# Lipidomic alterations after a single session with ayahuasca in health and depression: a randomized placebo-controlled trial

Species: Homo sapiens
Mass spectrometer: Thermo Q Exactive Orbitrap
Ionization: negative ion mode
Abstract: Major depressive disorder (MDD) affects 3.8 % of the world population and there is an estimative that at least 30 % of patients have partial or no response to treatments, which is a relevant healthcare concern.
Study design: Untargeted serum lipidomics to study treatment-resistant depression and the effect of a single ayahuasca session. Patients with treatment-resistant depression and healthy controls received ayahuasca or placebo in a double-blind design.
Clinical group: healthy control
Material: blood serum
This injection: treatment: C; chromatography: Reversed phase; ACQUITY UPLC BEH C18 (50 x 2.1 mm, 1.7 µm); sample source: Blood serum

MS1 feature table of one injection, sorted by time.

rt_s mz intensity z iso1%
526 287.0445 1.6e5 - -
526 269.0132 1.5e5 - -
526 731.4772 1.4e5 - -
526 257.0519 9.5e4 - -
526 515.2814 3.2e5 - -
526 793.5677 3.0e5 - -
526 616.2719 3.0e5 - -
526 931.5661 2.9e5 - -
526 297.2800 2.9e5 - -
526 839.5737 2.8e5 - -
526 625.2870 2.6e5 - -
526 693.3014 2.6e5 - -
526 691.3385 2.0e5 - -
526 466.0419 2.0e5 - -
526 271.1190 1.9e5 - -
526 629.3393 1.8e5 - -
526 126.9872 1.8e5 - -
526 116.2039 1.7e5 - -
526 408.2866 1.6e5 - -
526 681.3020 1.6e5 - -
526 227.1291 1.6e5 - -
526 403.1965 1.5e5 - -
526 392.9050 1.5e5 - -
526 229.1443 1.4e5 - -
526 217.1081 1.2e5 - -
526 359.2077 1.2e5 - -
527 325.3113 3.5e5 - -
527 465.5667 3.4e5 - -
527 563.2764 3.2e5 - -
527 259.1553 2.0e5 - -
528 116.5792 1.6e5 - -
528 157.0505 1.3e5 - -
528 433.3164 1.2e5 - -
529 466.3538 2.1e5 - -
529 621.2622 2.0e5 - -
529 215.1289 1.5e5 - -
529 448.9969 1.4e5 - -
529 311.9017 1.3e5 - -
529 480.3251 3.5e5 - -
529 517.2658 3.5e5 - -
529 449.0987 1.9e5 - -
529 203.9826 1.7e5 - -
529 127.9965 1.2e5 - -
530 517.3017 1.9e5 - -
530 283.1915 1.7e5 - -
530 522.2386 1.5e5 - -
530 306.0268 1.1e5 - -
530 378.0591 9.8e4 - -
531 637.3051 2.3e5 - -
531 183.0330 2.3e5 - -
531 301.0109 1.8e5 - -
531 131.0614 1.2e5 - -
531 209.9689 1.0e5 - -
531 354.0144 8.9e4 - -
532 815.5635 4.0e5 - -
532 367.3583 3.0e5 - -
532 657.3707 1.9e5 - -
532 390.9146 1.8e5 - -
532 425.3644 1.7e5 - -
532 336.9099 1.7e5 - -
532 871.6029 1.5e5 - -
532 137.0273 3.8e5 - -
532 465.0457 3.7e5 - -
532 495.3178 1.6e5 - -
533 508.4808 2.0e5 - -
533 394.9809 1.2e5 - -
533 545.0146 1.1e5 - -
533 336.9521 1.0e5 - -
534 586.3342 2.3e5 - -
534 227.1654 1.5e5 - -
534 345.2281 1.3e5 - -
534 255.1239 1.2e5 - -
534 141.0112 2.8e5 - -
534 228.2049 2.7e5 - -
534 816.5723 1.9e5 - -
534 415.2334 1.8e5 - -
534 442.9795 1.6e5 - -
534 243.1601 1.4e5 - -
534 669.2563 1.2e5 - -
535 285.2708 2.4e5 - -
535 345.1553 1.8e5 - -
535 407.2936 1.8e5 - -
535 270.2526 1.6e5 - -
535 100.9336 1.3e5 - -
535 264.9459 1.2e5 - -
535 118.0411 1.2e5 - -
536 463.3284 2.5e5 - -
536 329.1605 2.1e5 - -
536 202.9969 1.7e5 - -
536 565.2674 1.7e5 - -
536 168.0196 1.6e5 - -
536 245.1031 1.3e5 - -
536 509.3340 1.3e5 - -
537 199.1340 2.1e5 - -
537 209.0043 1.9e5 - -
537 529.2692 1.5e5 - -
537 235.9534 1.5e5 - -
537 677.2911 1.4e5 - -
537 294.1794 1.2e5 - -
537 182.9886 1.2e5 - -
537 217.0138 4.0e5 - -
537 519.3488 2.4e5 - -
537 239.1289 1.8e5 - -
537 731.4772 1.8e5 - -
537 215.1290 1.7e5 - -
537 327.2539 1.6e5 - -
537 271.2282 1.5e5 - -
537 127.0400 1.3e5 - -
537 116.0799 1.1e5 - -
537 392.9048 1.0e5 - -
538 621.2079 2.6e5 - -
538 300.0809 2.0e5 - -
538 250.9815 1.7e5 - -
538 300.2628 1.5e5 - -
538 629.3012 1.5e5 - -
538 224.0234 1.4e5 - -
538 141.0250 1.4e5 - -
538 357.1913 1.3e5 - -
538 126.9051 1.2e5 - -
538 163.0400 9.3e4 - -
539 545.2845 3.3e5 - -
539 465.3612 3.2e5 - -
539 887.5657 2.9e5 1 59
539 345.1919 1.4e5 - -
539 401.2187 1.4e5 - -
539 285.2071 1.3e5 - -
539 558.3038 1.2e5 - -
540 234.1580 2.2e5 - -
540 215.0099 2.1e5 - -
540 698.3286 2.1e5 - -
540 387.2032 2.0e5 - -
540 162.0196 1.9e5 - -
540 305.1605 1.1e5 - -
540 141.0921 9.9e4 - -
540 375.1665 2.0e5 - -
540 522.2386 1.9e5 - -
540 371.2080 1.6e5 - -
541 676.2924 2.4e5 - -
541 457.9985 1.6e5 - -
541 687.3091 1.6e5 - -
541 411.3484 1.4e5 - -
541 345.1555 1.4e5 - -
541 256.9460 1.4e5 - -
541 389.1821 1.3e5 - -
541 375.2028 1.3e5 - -
542 465.4304 3.4e5 - -
542 141.0111 2.9e5 - -
542 417.3408 2.6e5 - -
542 243.1237 2.1e5 - -
542 433.3170 2.0e5 - -
542 775.6126 1.9e5 - -
542 364.9856 1.9e5 - -
542 581.5152 1.3e5 - -
542 276.9312 1.3e5 - -
542 343.1759 1.1e5 - -
542 466.2654 2.0e5 - -
542 318.9952 1.8e5 - -
542 378.9842 1.6e5 - -
542 264.9461 1.5e5 - -
542 141.0615 1.5e5 - -
542 394.9810 1.4e5 - -
543 403.1968 1.4e5 - -
543 287.0447 1.4e5 - -
543 178.1239 1.4e5 - -
543 173.0818 1.2e5 - -
544 315.1451 2.2e5 - -
544 913.5576 1.8e5 - -
544 441.0182 1.6e5 - -
545 763.5965 2.5e5 - -
545 418.9137 2.1e5 - -
545 259.1190 1.5e5 - -
545 227.1288 1.4e5 - -
545 336.9099 1.3e5 - -
545 192.1394 1.1e5 - -
545 484.2645 2.8e5 - -
545 141.0110 2.6e5 - -
545 946.5795 2.3e5 - -
545 490.8726 1.4e5 - -
545 116.4532 1.2e5 - -
546 442.9796 2.0e5 - -
546 643.3556 1.9e5 - -
546 217.1080 1.6e5 - -
546 551.3429 1.6e5 - -
546 156.9441 1.4e5 - -
546 582.3756 1.4e5 - -
547 390.9144 1.6e5 - -
547 389.1818 1.6e5 - -
547 677.2912 1.5e5 - -
547 408.2866 1.5e5 - -
547 537.4872 1.4e5 - -
547 788.6005 3.7e5 - -
547 168.0302 1.9e5 - -
547 257.1030 1.8e5 - -
547 379.2519 1.6e5 - -
547 487.2096 1.5e5 - -
547 617.2676 1.4e5 - -
547 269.0135 1.4e5 - -
547 330.9472 1.3e5 - -
547 336.9522 1.0e5 - -
548 327.1804 1.8e5 - -
548 156.0050 1.4e5 - -
548 842.5899 1.2e5 - -
548 171.0199 1.0e5 - -
549 216.9886 1.6e5 - -
549 364.9855 1.6e5 - -
549 140.9723 1.6e5 - -
549 173.1182 1.6e5 - -
549 169.0169 1.1e5 - -
550 465.5658 2.6e5 - -
550 563.2819 2.1e5 - -
550 548.2980 1.9e5 - -
550 850.5605 1.8e5 - -
550 415.2335 1.7e5 - -
550 393.1708 1.7e5 - -
550 748.3320 1.3e5 - -
550 327.1452 1.2e5 - -
550 694.2478 2.2e5 - -
550 762.5852 1.9e5 - -
550 517.2805 1.6e5 - -
550 357.1920 1.6e5 - -
550 200.1738 1.6e5 - -
550 243.1237 1.6e5 - -
550 345.2285 1.4e5 - -
551 525.3095 1.9e5 - -
551 283.1916 1.6e5 - -
551 687.3082 1.4e5 - -
551 509.3155 1.4e5 - -
551 126.9050 1.3e5 - -
552 387.3294 1.9e5 - -
552 717.4625 1.9e5 - -
552 172.1424 1.9e5 - -
552 336.9643 1.7e5 - -
552 637.3055 2.0e5 - -
552 947.5827 1.5e5 - -
552 229.1079 1.5e5 - -
553 203.0296 2.3e5 - -
553 217.0883 1.8e5 - -
553 201.0768 1.6e5 - -
554 217.0121 2.9e5 - -
554 891.5946 1.3e5 - -
554 186.1135 1.2e5 - -
554 336.9099 1.2e5 - -
554 279.0391 1.0e5 - -
555 867.5888 2.0e5 - -
555 545.0144 1.5e5 - -
555 155.1078 1.2e5 - -
555 209.0043 1.1e5 - -
555 690.3648 8.1e4 - -
555 802.5602 2.0e5 - -
555 603.3066 1.9e5 - -
555 299.1499 1.7e5 - -
555 203.9827 1.5e5 - -
555 686.5686 1.5e5 - -
555 157.0505 1.5e5 - -
555 361.1870 1.5e5 - -
555 378.9850 1.2e5 - -
555 593.3164 1.2e5 - -
555 229.0445 1.0e5 - -
555 116.4532 8.6e4 - -
556 339.3267 3.9e5 1 36
556 890.5912 2.2e5 - -
556 558.3025 1.7e5 - -
556 125.0971 1.7e5 - -
556 684.5979 1.6e5 - -
556 475.2538 1.5e5 - -
556 301.0106 1.4e5 - -
556 343.1759 1.4e5 - -
556 441.0178 1.3e5 - -
556 619.3253 1.3e5 - -
557 465.0441 2.6e5 - -
557 768.3162 1.3e5 - -
557 285.2711 1.1e5 - -
557 267.2329 1.1e5 - -
557 280.9741 1.0e5 - -
558 381.3739 2.6e5 - -
558 579.5346 2.1e5 - -
558 361.0120 1.6e5 - -
558 134.8651 1.4e5 - -
558 209.9341 1.2e5 - -
558 156.0051 9.8e4 - -
559 639.5689 3.5e5 1 42
559 495.3369 3.3e5 - -
559 767.2858 1.7e5 - -
559 471.2907 1.7e5 - -
559 433.3172 1.5e5 - -
559 461.2401 1.2e5 - -
559 317.1971 1.2e5 - -
560 465.2629 3.3e5 - -
560 171.0199 1.3e5 - -
560 486.3102 1.6e5 - -
560 459.2606 1.3e5 - -
560 642.2646 1.3e5 - -
560 651.2462 1.1e5 - -
560 389.1820 1.1e5 - -
561 141.0112 2.6e5 - -
561 375.2028 1.6e5 - -
561 123.9020 1.6e5 - -
561 159.1026 1.3e5 - -
561 126.9871 1.3e5 - -
561 294.1793 1.1e5 - -
561 158.9890 9.9e4 - -
562 345.1553 1.5e5 - -
562 173.0454 1.3e5 - -
562 248.0799 1.2e5 - -
563 562.2888 1.7e5 - -
563 684.5968 1.3e5 - -
563 492.2467 1.2e5 - -
563 209.0672 9.3e4 - -
563 186.1137 8.4e4 - -
563 199.0977 2.3e5 - -
563 327.2541 1.8e5 - -
563 209.0042 1.4e5 - -
563 429.2499 1.3e5 - -
563 194.9887 1.2e5 - -
563 445.2435 1.1e5 - -
563 503.2863 1.0e5 - -
564 224.9930 1.6e5 - -
564 354.0139 1.6e5 - -
564 535.3858 1.4e5 - -
564 465.5689 1.4e5 - -
564 340.3301 9.2e4 - -
565 454.2917 1.5e5 - -
565 448.9970 1.3e5 - -
565 169.0169 1.2e5 - -
565 178.0954 1.2e5 - -
565 633.3258 1.1e5 - -
565 189.9795 8.6e4 - -
566 271.2281 1.5e5 - -
566 245.9970 1.2e5 - -
566 369.3014 9.0e4 - -
566 545.0148 1.4e5 - -
566 563.2840 1.3e5 - -
566 301.0108 1.1e5 - -
567 473.3843 2.4e5 - -
567 144.1110 2.3e5 - -
567 276.9430 1.3e5 - -
567 270.2520 8.7e4 - -
568 479.3746 1.5e5 - -
568 558.3031 1.3e5 - -
568 412.9505 1.3e5 - -
568 359.2078 1.2e5 - -
568 532.9819 1.0e5 - -
568 122.0328 1.3e5 - -
568 336.9520 1.0e5 - -
568 642.2640 9.6e4 - -
569 378.0587 1.6e5 - -
569 665.5826 1.5e5 - -
569 603.3066 1.2e5 - -
569 407.1870 1.0e5 - -
570 892.6063 2.3e5 - -
570 686.5680 1.3e5 - -
570 226.1451 1.3e5 - -
570 192.1394 1.3e5 - -
570 149.0607 1.1e5 - -
570 313.1295 1.0e5 - -
571 360.0169 1.7e5 - -
571 219.9991 1.5e5 - -
571 156.9441 1.4e5 - -
571 243.1601 1.2e5 - -
571 408.8698 1.2e5 - -
571 279.0390 1.2e5 - -
571 149.0095 1.2e5 - -
571 112.0016 1.1e5 - -
571 224.0233 8.5e4 - -
571 216.9170 1.6e5 - -
571 318.9952 1.6e5 - -
571 215.1289 1.4e5 - -
571 413.2195 1.0e5 - -
571 201.0204 9.8e4 - -
572 227.1653 1.9e5 - -
572 217.0170 1.6e5 - -
572 375.2027 1.6e5 - -
572 478.9863 1.2e5 - -
572 145.0869 9.2e4 - -
572 415.1977 7.6e4 - -
573 141.0243 1.3e5 - -
573 389.1817 1.3e5 - -
573 225.1133 1.3e5 - -
573 291.0075 1.1e5 - -
574 216.9880 1.6e5 - -
574 465.5708 1.5e5 - -
574 593.3157 1.1e5 - -
574 588.3063 1.1e5 - -
574 776.6150 9.6e4 - -
574 363.2023 9.4e4 - -
574 331.1762 9.0e4 - -
574 159.1025 8.8e4 - -
574 239.1289 2.1e5 - -
574 201.0768 1.1e5 - -
574 315.1812 9.0e4 - -
574 619.3247 8.9e4 - -
575 465.3347 3.8e5 - -
575 248.0799 1.4e5 - -
575 155.1077 1.4e5 - -
575 623.5622 1.3e5 - -
575 229.0445 1.3e5 - -
575 300.2625 1.3e5 - -
575 713.2965 1.1e5 - -
575 741.3356 1.1e5 - -
575 693.3013 1.0e5 - -
